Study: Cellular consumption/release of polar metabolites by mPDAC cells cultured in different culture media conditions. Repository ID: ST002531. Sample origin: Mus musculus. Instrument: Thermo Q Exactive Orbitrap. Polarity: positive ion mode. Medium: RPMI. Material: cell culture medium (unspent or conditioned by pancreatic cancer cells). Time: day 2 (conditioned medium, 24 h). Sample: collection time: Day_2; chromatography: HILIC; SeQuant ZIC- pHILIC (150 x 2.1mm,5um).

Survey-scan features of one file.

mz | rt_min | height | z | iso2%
716.026 | 9.21 | 2.5e5 | - | -
720.982 | 9.21 | 6.6e4 | - | -
146.093 | 9.21 | 5.5e4 | - | -
247.141 | 9.23 | 4.0e5 | - | -
283.123 | 9.23 | 3.4e5 | - | -
262.145 | 9.23 | 8.7e4 | - | -
90.074 | 9.23 | 7.6e4 | - | -
136.079 | 9.25 | 4.9e5 | - | -
227.125 | 9.25 | 4.4e5 | - | -
212.113 | 9.25 | 4.4e5 | - | -
339.346 | 9.25 | 3.4e5 | - | -
313.177 | 9.25 | 1.9e5 | - | -
245.083 | 9.25 | 1.5e5 | - | -
271.143 | 9.25 | 1.5e5 | - | -
308.092 | 9.25 | 1.2e5 | - | -
148.124 | 9.25 | 1.2e5 | - | -
135.067 | 9.25 | 1.1e5 | - | -
226.108 | 9.25 | 1.1e5 | - | -
422.104 | 9.25 | 1.1e5 | - | -
229.200 | 9.25 | 1.0e5 | - | -
212.082 | 9.25 | 9.1e4 | - | -
178.109 | 9.25 | 8.7e4 | - | -
261.139 | 9.25 | 7.9e4 | - | -
250.100 | 9.25 | 7.8e4 | - | -
330.203 | 9.25 | 5.7e4 | - | -
254.116 | 9.27 | 3.0e5 | - | -
236.105 | 9.27 | 1.9e5 | - | -
347.213 | 9.27 | 1.6e5 | - | -
380.049 | 9.27 | 1.5e5 | - | -
179.104 | 9.27 | 1.3e5 | - | -
193.095 | 9.27 | 1.2e5 | - | -
257.170 | 9.27 | 1.2e5 | - | -
310.171 | 9.27 | 1.1e5 | - | -
308.029 | 9.27 | 9.3e4 | - | -
230.114 | 9.27 | 8.2e4 | - | -
336.168 | 9.27 | 5.7e4 | - | -
147.115 | 9.29 | 6.2e5 | - | -
301.075 | 9.29 | 3.7e5 | - | -
285.169 | 9.29 | 2.6e5 | - | -
300.120 | 9.29 | 2.5e5 | - | -
304.047 | 9.29 | 2.0e5 | - | -
159.528 | 9.29 | 1.9e5 | - | -
209.073 | 9.29 | 1.7e5 | - | -
212.104 | 9.29 | 1.6e5 | - | -
235.081 | 9.29 | 7.5e4 | - | -
216.124 | 9.29 | 5.6e4 | - | -
238.119 | 9.31 | 1.7e5 | - | -
358.198 | 9.31 | 1.4e5 | - | -
303.074 | 9.31 | 1.4e5 | - | -
155.107 | 9.31 | 1.2e5 | - | -
384.008 | 9.31 | 1.1e5 | - | -
383.218 | 9.31 | 1.1e5 | - | -
236.074 | 9.31 | 9.0e4 | - | -
98.072 | 9.31 | 8.0e4 | - | -
278.124 | 9.33 | 5.6e5 | - | -
264.054 | 9.33 | 4.7e5 | - | -
149.115 | 9.33 | 2.3e5 | - | -
198.043 | 9.33 | 1.5e5 | - | -
244.119 | 9.33 | 1.5e5 | - | -
176.093 | 9.33 | 1.2e5 | - | -
318.971 | 9.33 | 1.1e5 | - | -
98.776 | 9.33 | 1.0e5 | - | -
214.100 | 9.35 | 3.6e5 | - | -
121.063 | 9.35 | 2.7e5 | - | -
156.102 | 9.35 | 2.5e5 | - | -
156.051 | 9.35 | 2.4e5 | - | -
123.076 | 9.35 | 2.2e5 | - | -
400.245 | 9.35 | 2.1e5 | - | -
488.179 | 9.35 | 2.0e5 | - | -
160.097 | 9.35 | 1.8e5 | - | -
77.070 | 9.35 | 1.7e5 | - | -
307.114 | 9.35 | 1.7e5 | - | -
158.101 | 9.35 | 1.2e5 | - | -
162.123 | 9.35 | 9.5e4 | - | -
753.776 | 9.35 | 8.6e4 | - | -
295.114 | 9.35 | 8.5e4 | - | -
99.431 | 9.35 | 8.1e4 | - | -
276.145 | 9.35 | 6.8e4 | - | -
201.137 | 9.37 | 3.3e5 | - | -
424.075 | 9.37 | 2.6e5 | - | -
106.069 | 9.37 | 2.4e5 | - | -
215.095 | 9.37 | 1.3e5 | - | -
201.665 | 9.37 | 1.3e5 | - | -
120.061 | 9.38 | 3.9e5 | - | -
86.060 | 9.38 | 3.6e5 | - | -
638.123 | 9.38 | 2.6e5 | - | -
80.948 | 9.38 | 1.6e5 | - | -
165.106 | 9.38 | 1.2e5 | - | -
506.440 | 9.38 | 1.0e5 | - | -
138.019 | 9.38 | 9.4e4 | - | -
82.053 | 9.40 | 5.6e5 | - | -
159.532 | 9.40 | 3.7e5 | - | -
186.107 | 9.40 | 3.1e5 | - | -
259.141 | 9.40 | 1.8e5 | - | -
364.986 | 9.40 | 1.7e5 | - | -
159.473 | 9.40 | 1.5e5 | - | -
310.311 | 9.40 | 1.2e5 | - | -
77.766 | 9.40 | 8.6e4 | - | -
184.079 | 9.42 | 4.4e5 | - | -
164.102 | 9.42 | 3.8e5 | - | -
315.159 | 9.42 | 1.9e5 | - | -
234.055 | 9.42 | 1.7e5 | - | -
87.074 | 9.42 | 1.4e5 | - | -
332.186 | 9.42 | 1.3e5 | - | -
312.401 | 9.42 | 1.2e5 | - | -
74.199 | 9.42 | 7.7e4 | - | -
105.074 | 9.44 | 4.8e5 | - | -
156.098 | 9.44 | 3.9e5 | - | -
95.061 | 9.44 | 3.9e5 | - | -
310.208 | 9.44 | 3.0e5 | - | -
138.067 | 9.44 | 2.4e5 | - | -
411.561 | 9.44 | 1.7e5 | - | -
668.563 | 9.44 | 1.4e5 | - | -
156.092 | 9.46 | 3.9e5 | - | -
156.088 | 9.46 | 3.6e5 | - | -
181.100 | 9.46 | 3.0e5 | - | -
156.062 | 9.46 | 2.4e5 | - | -
168.096 | 9.46 | 1.6e5 | - | -
85.198 | 9.46 | 1.6e5 | - | -
74.233 | 9.46 | 1.1e5 | - | -
454.187 | 9.48 | 4.4e5 | - | -
113.198 | 9.48 | 2.9e5 | - | -
300.169 | 9.48 | 2.7e5 | - | -
127.087 | 9.48 | 2.6e5 | - | -
158.084 | 9.48 | 2.2e5 | - | -
753.783 | 9.48 | 2.2e5 | - | -
248.125 | 9.48 | 2.1e5 | - | -
188.468 | 9.48 | 1.9e5 | - | -
82.647 | 9.48 | 1.3e5 | - | -
286.161 | 9.48 | 1.3e5 | - | -
112.087 | 9.48 | 1.1e5 | - | -
320.167 | 9.50 | 5.9e5 | - | -
282.065 | 9.50 | 5.4e5 | - | -
344.115 | 9.50 | 5.3e5 | - | -
424.004 | 9.50 | 2.7e5 | - | -
662.501 | 9.50 | 2.7e5 | - | -
236.099 | 9.50 | 2.0e5 | - | -
115.973 | 9.50 | 2.0e5 | - | -
294.445 | 9.50 | 1.9e5 | - | -
98.791 | 9.50 | 1.4e5 | - | -
121.251 | 9.50 | 1.3e5 | - | -
156.058 | 9.52 | 4.9e5 | - | -
191.111 | 9.52 | 4.3e5 | - | -
292.134 | 9.52 | 3.8e5 | - | -
323.154 | 9.52 | 3.3e5 | - | -
662.515 | 9.52 | 2.7e5 | - | -
362.085 | 9.52 | 2.7e5 | - | -
135.096 | 9.52 | 2.2e5 | - | -
250.889 | 9.52 | 2.1e5 | - | -
189.090 | 9.52 | 1.6e5 | - | -
829.383 | 9.52 | 1.4e5 | - | -
127.007 | 9.52 | 1.3e5 | - | -
455.314 | 9.52 | 1.3e5 | - | -
85.181 | 9.52 | 1.3e5 | - | -
320.115 | 9.54 | 3.4e5 | - | -
280.093 | 9.54 | 3.3e5 | - | -
463.920 | 9.54 | 2.7e5 | - | -
497.180 | 9.54 | 2.3e5 | - | -
340.627 | 9.54 | 2.0e5 | - | -
98.821 | 9.54 | 2.0e5 | - | -
224.291 | 9.54 | 1.8e5 | - | -
146.713 | 9.54 | 1.8e5 | - | -
98.818 | 9.54 | 1.8e5 | - | -
391.285 | 9.54 | 1.8e5 | - | -
74.219 | 9.54 | 1.7e5 | - | -
115.980 | 9.54 | 1.5e5 | - | -
81.207 | 9.54 | 1.5e5 | - | -
98.813 | 9.54 | 1.4e5 | - | -
125.920 | 9.54 | 1.3e5 | - | -
109.254 | 9.54 | 1.2e5 | - | -
103.087 | 9.54 | 1.2e5 | - | -
75.805 | 9.54 | 9.8e4 | - | -
88.001 | 9.54 | 8.3e4 | - | -
331.112 | 9.56 | 4.2e5 | - | -
369.115 | 9.56 | 1.9e5 | - | -
109.809 | 9.56 | 1.6e5 | - | -
115.966 | 9.56 | 1.5e5 | - | -
82.284 | 9.56 | 1.4e5 | - | -
77.281 | 9.56 | 1.4e5 | - | -
395.816 | 9.56 | 1.4e5 | - | -
114.055 | 9.58 | 5.2e5 | - | -
131.082 | 9.58 | 4.7e5 | - | -
385.004 | 9.58 | 3.9e5 | - | -
270.167 | 9.58 | 3.9e5 | - | -
242.144 | 9.58 | 3.4e5 | - | -
229.130 | 9.58 | 2.6e5 | - | -
350.413 | 9.58 | 2.3e5 | - | -
494.080 | 9.58 | 1.9e5 | - | -
210.043 | 9.58 | 1.9e5 | - | -
85.195 | 9.58 | 1.6e5 | - | -
132.088 | 9.60 | 4.9e5 | - | -
500.179 | 9.60 | 4.3e5 | - | -
136.043 | 9.60 | 2.2e5 | - | -
469.815 | 9.60 | 1.9e5 | - | -
139.098 | 9.60 | 1.8e5 | - | -
245.196 | 9.60 | 1.8e5 | - | -
117.451 | 9.60 | 1.6e5 | - | -
115.018 | 9.60 | 1.3e5 | - | -
237.907 | 9.60 | 1.3e5 | - | -
74.236 | 9.60 | 1.2e5 | - | -
132.047 | 9.62 | 3.2e5 | - | -
204.057 | 9.62 | 2.2e5 | - | -
131.091 | 9.62 | 1.9e5 | - | -
111.056 | 9.62 | 1.7e5 | - | -
411.564 | 9.62 | 1.2e5 | - | -
185.132 | 9.64 | 4.6e5 | - | -
397.123 | 9.64 | 4.2e5 | - | -
132.088 | 9.64 | 3.5e5 | - | -
132.025 | 9.64 | 2.3e5 | - | -
306.063 | 9.64 | 2.1e5 | - | -
225.157 | 9.66 | 6.2e5 | - | -
292.153 | 9.66 | 4.1e5 | - | -
469.080 | 9.66 | 2.7e5 | - | -
209.073 | 9.66 | 2.6e5 | - | -
495.077 | 9.66 | 2.2e5 | - | -
166.108 | 9.66 | 2.2e5 | - | -
364.986 | 9.66 | 1.5e5 | - | -
306.031 | 9.68 | 4.8e5 | - | -
383.117 | 9.68 | 4.5e5 | - | -
385.151 | 9.68 | 4.0e5 | - | -
244.087 | 9.68 | 3.6e5 | - | -
212.106 | 9.68 | 3.1e5 | - | -
281.031 | 9.68 | 2.7e5 | - | -
212.114 | 9.68 | 2.5e5 | - | -
407.076 | 9.68 | 2.3e5 | - | -
100.112 | 9.68 | 1.8e5 | - | -
260.173 | 9.70 | 4.8e5 | - | -
204.118 | 9.70 | 2.9e5 | - | -
392.168 | 9.70 | 2.3e5 | - | -
80.948 | 9.70 | 1.5e5 | - | -
130.035 | 9.72 | 3.7e5 | - | -
261.122 | 9.72 | 3.1e5 | - | -
168.139 | 9.72 | 2.7e5 | - | -
98.803 | 9.72 | 2.1e5 | - | -
218.128 | 9.72 | 1.7e5 | - | -
76.076 | 9.72 | 1.6e5 | - | -
152.075 | 9.74 | 2.0e5 | - | -
146.981 | 9.76 | 2.9e5 | - | -
98.795 | 9.76 | 2.3e5 | - | -
151.048 | 9.78 | 5.1e5 | - | -
138.003 | 9.78 | 2.8e5 | - | -
90.458 | 9.78 | 1.9e5 | - | -
191.041 | 9.80 | 4.6e5 | - | -
250.888 | 9.80 | 4.2e5 | - | -
85.203 | 9.80 | 3.5e5 | - | -
167.680 | 9.80 | 3.2e5 | - | -
287.218 | 9.80 | 2.9e5 | - | -
108.151 | 9.80 | 2.7e5 | - | -
74.202 | 9.80 | 2.3e5 | - | -
350.419 | 9.82 | 4.4e5 | - | -
261.047 | 9.82 | 4.2e5 | - | -
586.855 | 9.82 | 3.9e5 | - | -
216.328 | 9.82 | 3.7e5 | - | -
149.337 | 9.82 | 3.7e5 | - | -
168.776 | 9.82 | 3.7e5 | - | -
320.145 | 9.82 | 3.6e5 | - | -
256.783 | 9.82 | 3.5e5 | - | -
437.020 | 9.82 | 3.5e5 | - | -
137.990 | 9.82 | 3.4e5 | - | -
237.908 | 9.82 | 3.4e5 | - | -
144.156 | 9.82 | 3.3e5 | - | -
184.730 | 9.82 | 3.3e5 | - | -
260.797 | 9.82 | 3.3e5 | - | -
80.151 | 9.82 | 3.0e5 | - | -
115.618 | 9.82 | 3.0e5 | - | -
176.483 | 9.82 | 2.8e5 | - | -
74.220 | 9.82 | 2.6e5 | - | -
117.451 | 9.82 | 2.6e5 | - | -
88.810 | 9.82 | 2.5e5 | - | -
98.792 | 9.82 | 2.4e5 | - | -
98.813 | 9.82 | 2.4e5 | - | -
343.098 | 9.84 | 6.2e5 | - | -
553.861 | 9.84 | 5.8e5 | - | -
523.467 | 9.84 | 5.6e5 | - | -
159.594 | 9.84 | 5.3e5 | - | -
424.009 | 9.84 | 4.8e5 | - | -
159.476 | 9.84 | 4.5e5 | - | -
188.445 | 9.84 | 4.1e5 | - | -
184.732 | 9.84 | 3.9e5 | - | -
232.649 | 9.84 | 3.8e5 | - | -
165.625 | 9.84 | 3.7e5 | - | -
360.173 | 9.84 | 3.7e5 | - | -
85.261 | 9.84 | 3.6e5 | - | -
264.962 | 9.84 | 3.6e5 | - | -
384.584 | 9.84 | 3.6e5 | - | -
108.151 | 9.84 | 3.5e5 | - | -
109.809 | 9.84 | 3.4e5 | - | -
115.618 | 9.84 | 3.4e5 | - | -
211.764 | 9.84 | 3.3e5 | - | -
608.137 | 9.84 | 3.2e5 | - | -
271.392 | 9.84 | 3.1e5 | - | -
152.945 | 9.84 | 3.1e5 | - | -
192.271 | 9.84 | 3.0e5 | - | -
166.997 | 9.84 | 2.9e5 | - | -
97.533 | 9.84 | 2.9e5 | - | -
75.805 | 9.84 | 2.8e5 | - | -
85.210 | 9.84 | 2.8e5 | - | -
94.785 | 9.84 | 2.8e5 | - | -
320.607 | 9.84 | 2.5e5 | - | -
93.455 | 9.84 | 2.5e5 | - | -
523.458 | 9.86 | 5.5e5 | - | -
159.592 | 9.86 | 4.7e5 | - | -
133.074 | 9.86 | 4.2e5 | - | -
144.158 | 9.86 | 4.1e5 | - | -
411.564 | 9.86 | 4.1e5 | - | -
294.448 | 9.86 | 3.9e5 | - | -
395.817 | 9.86 | 3.8e5 | - | -
541.364 | 9.86 | 3.8e5 | - | -
128.710 | 9.86 | 3.7e5 | - | -
89.217 | 9.86 | 3.6e5 | - | -
506.439 | 9.86 | 3.4e5 | - | -
75.032 | 9.86 | 3.4e5 | - | -
85.052 | 9.86 | 3.4e5 | - | -
136.105 | 9.86 | 3.4e5 | - | -
107.608 | 9.86 | 3.3e5 | - | -
81.562 | 9.86 | 3.3e5 | - | -
99.431 | 9.86 | 3.1e5 | - | -
98.002 | 9.86 | 3.1e5 | - | -
301.950 | 9.86 | 3.1e5 | - | -
79.115 | 9.86 | 3.0e5 | - | -
123.886 | 9.86 | 2.9e5 | - | -
115.971 | 9.86 | 2.9e5 | - | -
85.261 | 9.86 | 2.9e5 | - | -
102.889 | 9.86 | 2.8e5 | - | -
312.402 | 9.86 | 2.7e5 | - | -
90.043 | 9.86 | 2.7e5 | - | -
84.881 | 9.86 | 2.5e5 | - | -
93.019 | 9.86 | 2.5e5 | - | -
85.182 | 9.86 | 2.4e5 | - | -
753.785 | 9.88 | 5.3e5 | - | -
81.207 | 9.88 | 3.4e5 | - | -
115.948 | 9.88 | 3.3e5 | - | -
104.427 | 9.88 | 3.3e5 | - | -
271.361 | 9.88 | 3.2e5 | - | -
130.864 | 9.88 | 3.2e5 | - | -
85.188 | 9.88 | 3.2e5 | - | -
87.603 | 9.88 | 3.1e5 | - | -
72.399 | 9.88 | 3.1e5 | - | -
86.032 | 9.88 | 3.1e5 | - | -
121.901 | 9.88 | 3.0e5 | - | -
137.995 | 9.88 | 2.9e5 | - | -
74.852 | 9.88 | 2.9e5 | - | -
96.144 | 9.88 | 2.8e5 | - | -
72.699 | 9.88 | 2.6e5 | - | -
227.562 | 9.88 | 2.6e5 | - | -
73.610 | 9.88 | 2.6e5 | - | -
162.563 | 9.88 | 2.5e5 | - | -
130.069 | 9.90 | 6.2e5 | - | -
152.076 | 9.90 | 5.8e5 | - | -
294.445 | 9.90 | 5.1e5 | - | -
261.031 | 9.90 | 4.3e5 | - | -
158.611 | 9.90 | 4.0e5 | - | -
119.329 | 9.90 | 3.8e5 | - | -
92.482 | 9.90 | 3.7e5 | - | -
138.028 | 9.90 | 3.4e5 | - | -
146.713 | 9.90 | 3.4e5 | - | -
255.203 | 9.90 | 3.3e5 | - | -
106.000 | 9.90 | 2.9e5 | - | -
221.040 | 9.90 | 2.9e5 | - | -
173.116 | 9.90 | 2.8e5 | - | -
70.636 | 9.90 | 2.6e5 | - | -
119.963 | 9.90 | 2.5e5 | - | -
75.486 | 9.90 | 2.3e5 | - | -
121.251 | 9.90 | 2.1e5 | - | -
152.112 | 9.92 | 6.1e5 | - | -
350.414 | 9.92 | 4.6e5 | - | -
250.890 | 9.92 | 4.5e5 | - | -
205.904 | 9.92 | 3.4e5 | - | -
197.555 | 9.92 | 3.2e5 | - | -
128.023 | 9.92 | 3.2e5 | - | -
85.205 | 9.92 | 2.9e5 | - | -
192.273 | 9.92 | 2.8e5 | - | -
206.234 | 9.92 | 2.8e5 | - | -
469.816 | 9.92 | 2.7e5 | - | -
133.820 | 9.92 | 2.6e5 | - | -
113.241 | 9.92 | 2.5e5 | - | -
94.340 | 9.92 | 2.5e5 | - | -
74.213 | 9.92 | 2.5e5 | - | -
79.804 | 9.92 | 1.9e5 | - | -
149.077 | 9.93 | 6.0e5 | - | -
135.071 | 9.93 | 4.6e5 | - | -
85.199 | 9.93 | 4.0e5 | - | -
130.040 | 9.93 | 3.9e5 | - | -
115.975 | 9.93 | 3.9e5 | - | -
130.011 | 9.93 | 3.5e5 | - | -
138.031 | 9.93 | 3.5e5 | - | -
88.790 | 9.93 | 3.1e5 | - | -
98.814 | 9.93 | 2.9e5 | - | -
167.029 | 9.93 | 2.7e5 | - | -
668.126 | 9.95 | 5.0e5 | - | -
147.114 | 9.95 | 4.8e5 | - | -
335.080 | 9.95 | 4.4e5 | - | -
137.071 | 9.95 | 3.8e5 | - | -
168.139 | 9.95 | 3.3e5 | - | -
464.211 | 9.95 | 3.1e5 | - | -
130.025 | 9.95 | 3.1e5 | - | -
98.818 | 9.95 | 3.1e5 | - | -
188.482 | 9.97 | 2.7e5 | - | -
155.739 | 9.97 | 1.8e5 | - | -
87.056 | 9.99 | 5.3e5 | - | -
